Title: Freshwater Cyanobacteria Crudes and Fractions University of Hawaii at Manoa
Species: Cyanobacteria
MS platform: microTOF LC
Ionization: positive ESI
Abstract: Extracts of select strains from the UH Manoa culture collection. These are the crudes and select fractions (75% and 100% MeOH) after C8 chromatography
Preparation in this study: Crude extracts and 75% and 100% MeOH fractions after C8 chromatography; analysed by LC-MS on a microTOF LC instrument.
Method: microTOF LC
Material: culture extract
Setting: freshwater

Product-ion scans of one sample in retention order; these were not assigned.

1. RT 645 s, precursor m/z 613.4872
strong (>30%): 613.4812 610.6071 611.3876
medium (5-30%): 311.2856 611.6155 574.4479 474.3061 385.2357 290.0330 337.1411 274.3041 327.1730 415.2388 420.8171 285.0820 565.4082 458.1609 594.5673

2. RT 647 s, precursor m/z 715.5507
strong (>30%): 715.5546
medium (5-30%): 713.5020 698.9592 713.6725 647.5442 675.5977 579.7618 684.9408 712.6828 681.6082 406.2213 695.1422 712.5121 335.2008 627.3301 712.3701 222.9103 364.2834

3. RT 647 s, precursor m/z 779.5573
strong (>30%): 779.5620 775.5850 712.4728 776.0768 776.5724
medium (5-30%): 655.0929 497.2969 777.0162 732.5027 767.6047 777.5311 598.3894 777.5646 696.0970 774.5128 775.8261 523.2957 605.4586

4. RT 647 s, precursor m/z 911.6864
strong (>30%): 911.6948 909.5684 908.7869 909.7989 605.8821
medium (5-30%): 795.0490 761.8096 424.1715 653.3972 696.1139 727.7830 381.2423 804.1882 909.2561 773.1827 864.3504 900.8999 704.1596

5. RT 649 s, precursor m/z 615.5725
strong (>30%): 615.5730 613.4929
medium (5-30%): 612.6343 613.5986 392.2617 305.1638 476.3352 150.1377 571.4876 347.2230 140.9707 265.9539 595.6014 310.3191 567.5779 305.0079 597.0179 259.1367

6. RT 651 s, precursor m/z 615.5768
strong (>30%): 615.5722
medium (5-30%): 150.1218 231.1028 529.8930 612.3733 613.4136 613.5561 339.1573 611.6295 367.1848 612.6333 310.3078 340.0736 539.9925 553.4668 431.2775 402.1841 509.3325

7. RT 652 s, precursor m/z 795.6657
strong (>30%): 795.6628 793.6548 793.5094
medium (5-30%): 675.0667 678.2339 791.9245 793.0071 525.8068 645.0485 792.7338 538.8377 791.7939 462.7708 216.9920 678.8981 757.0138 793.2455 793.9061

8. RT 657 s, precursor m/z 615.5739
strong (>30%): 615.5770
medium (5-30%): 337.1411 613.5106 150.1296 612.6484 612.8848 613.8887 612.4001 611.8752 503.3223 613.3764 313.1779 441.2970 328.2693 335.1775 443.3147 575.5026 484.0601

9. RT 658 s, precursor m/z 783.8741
strong (>30%): 781.6603 780.5982 514.4092 779.5796 776.3766 782.0356 764.5215 780.2698 781.5135 781.7922 304.9633 681.5915 726.4422 732.4854 749.9969 780.4495 467.8034 495.3737

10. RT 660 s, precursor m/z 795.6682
strong (>30%): 795.6636
medium (5-30%): 793.4788 793.6643 793.2329 483.4291 553.0469 725.5834 736.7531 779.2567 743.4993 790.3108 791.7092 601.0589 793.9131 635.4351 645.3561 794.0646 419.2885

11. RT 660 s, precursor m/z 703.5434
strong (>30%): 703.5377 418.2710 700.4767 700.6144 701.5952
medium (5-30%): 638.4919 674.5699 663.5225 292.2083 509.4044 699.5756 258.1423 265.1125 405.0914 417.2547 310.1843 590.4940 482.3785

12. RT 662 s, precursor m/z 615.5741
strong (>30%): 615.5784
medium (5-30%): 612.6391 613.6183 599.5907 572.4836 305.1914 245.8879 399.1345 403.1307 403.3227 441.3037 485.3793 489.3761 304.9856 486.3067 597.6100 570.4366 601.3246

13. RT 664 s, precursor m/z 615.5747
strong (>30%): 615.5745
medium (5-30%): 613.6321 612.5287 612.6356 236.9834 273.0491 232.9770 575.1509 246.2279 527.4453 150.1296 570.2691 375.2541
weak (<5%): 303.1848 507.4065 567.3956 239.1671 556.5605

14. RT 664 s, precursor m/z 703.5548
strong (>30%): 703.5477 700.6334 603.3585
medium (5-30%): 666.0701 381.3294 337.1449 701.5028 338.3243 376.0696 595.4520 669.4965 335.1425 654.8481 278.1287 626.5480 663.4664 511.4062 653.4623

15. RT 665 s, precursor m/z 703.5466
strong (>30%): 703.5383
medium (5-30%): 682.7903 701.1518 701.6315 655.5498 413.2537 429.2280 700.5917 557.4091 600.4808 699.4479 684.7137 428.9375 656.5131 348.1501 658.5237 698.7064 349.1808

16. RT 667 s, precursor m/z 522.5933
strong (>30%): 522.5922
medium (5-30%): 519.3381 520.4586 188.8314 520.5548 461.2635 298.3315 248.0619 277.1302 420.3595 461.8524 502.4468 344.2715 477.2817 414.2615 220.1209 455.3407 327.1154

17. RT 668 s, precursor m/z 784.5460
strong (>30%): 784.5417 782.7044 781.5914 662.1439 697.3787 752.0233 647.7551 650.6624 217.1047 766.2852 775.4887 572.0058 725.6005
medium (5-30%): 316.0839 370.2940 742.4914 593.2390 780.6624

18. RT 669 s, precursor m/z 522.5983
strong (>30%): 522.5969
medium (5-30%): 520.3881 520.4919 520.3670 222.1305 386.1496 431.3040 270.2724 502.4931 461.3456 458.3246 437.0821 519.3491 311.0494 316.2539 519.4401 251.0225 413.2536

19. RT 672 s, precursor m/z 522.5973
strong (>30%): 522.5950
medium (5-30%): 150.1295 520.4680 347.1755 298.3505 520.5867 299.3564 284.2908 413.3055 457.2471 242.9379 520.3541 518.4509 363.1891 412.0105 477.4349 332.1964 435.2357

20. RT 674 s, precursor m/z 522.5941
strong (>30%): 522.5945
medium (5-30%): 321.2046 459.3351 337.1293 519.2916 413.2666 417.2155 305.1749 505.9572
weak (<5%): 367.8203 425.2750 455.2850 351.1779 518.4728 520.4199 443.2476 461.3045 488.4599

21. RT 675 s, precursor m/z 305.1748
strong (>30%): 305.1742
medium (5-30%): 212.2424 288.2768 303.3112 302.2752 212.1550

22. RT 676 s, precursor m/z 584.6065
strong (>30%): 584.6110 582.5912
medium (5-30%): 552.7471 580.5686 581.2588 543.4197 369.1786 283.2551 305.1749 581.5699 427.1570 496.4525 476.3630 272.9753 394.0059 430.3645 446.4206 582.8664

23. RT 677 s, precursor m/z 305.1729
strong (>30%): 235.1225 287.1415 247.0087 302.2087 122.1399 177.8104 212.2385 242.0544
medium (5-30%): 108.0374 302.7187 303.0626

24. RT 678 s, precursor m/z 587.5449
strong (>30%): 587.5453 584.6124
medium (5-30%): 585.6055 305.1676 136.1160 387.2151 236.9932 265.9538 247.1390 517.3773 263.1233 479.2334 544.4158 571.4570 569.5386 306.1779 507.0453 583.6053

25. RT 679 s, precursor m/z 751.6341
strong (>30%): 751.6342 709.3773 710.3878 749.6217 748.6363
medium (5-30%): 236.9834 738.9001 749.0910 749.9827 733.0030 440.1527 473.9729 711.3832 171.0082 627.2821 618.5158 457.2471 581.4514

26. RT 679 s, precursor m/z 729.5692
strong (>30%): 729.5666 686.4330 685.4250
medium (5-30%): 727.2799 726.5976 598.8729 725.6735 727.6334 306.0887 705.4796 687.4407 607.6093 387.2025 400.9449 420.3856 522.3773 678.1176 474.4171

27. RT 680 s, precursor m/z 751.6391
strong (>30%): 751.6412 709.3680
medium (5-30%): 749.6229 712.3729 292.1974 749.0437 711.3510 700.1393 236.9834 662.4063 726.7514 739.0040 748.0253 734.0734 304.9744 750.0064 427.0779 441.2769

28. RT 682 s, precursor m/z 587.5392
strong (>30%): 587.5410 584.6078
medium (5-30%): 585.6190 585.4698 305.1637 475.4034 574.3408 413.2587 584.3524 207.0971 422.1126 583.8711 423.2267 437.0554 452.1090 583.3897 171.1083 416.0185

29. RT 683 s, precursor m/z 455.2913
strong (>30%): 455.2849 305.1617 453.4198 295.2126
medium (5-30%): 319.1513 314.0697 351.1470 413.2630 265.9538 328.1076 411.2345 306.1668 415.3686 418.3361 254.9464 347.1873 452.4343 453.3059

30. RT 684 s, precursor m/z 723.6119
strong (>30%): 685.4384 686.4365 722.0161 637.5399
medium (5-30%): 721.5852 720.7166 686.6434 561.8516 687.7965 697.4262 564.5898 683.8567 408.0863 719.6063 375.1676 679.5155 699.9597 693.7275
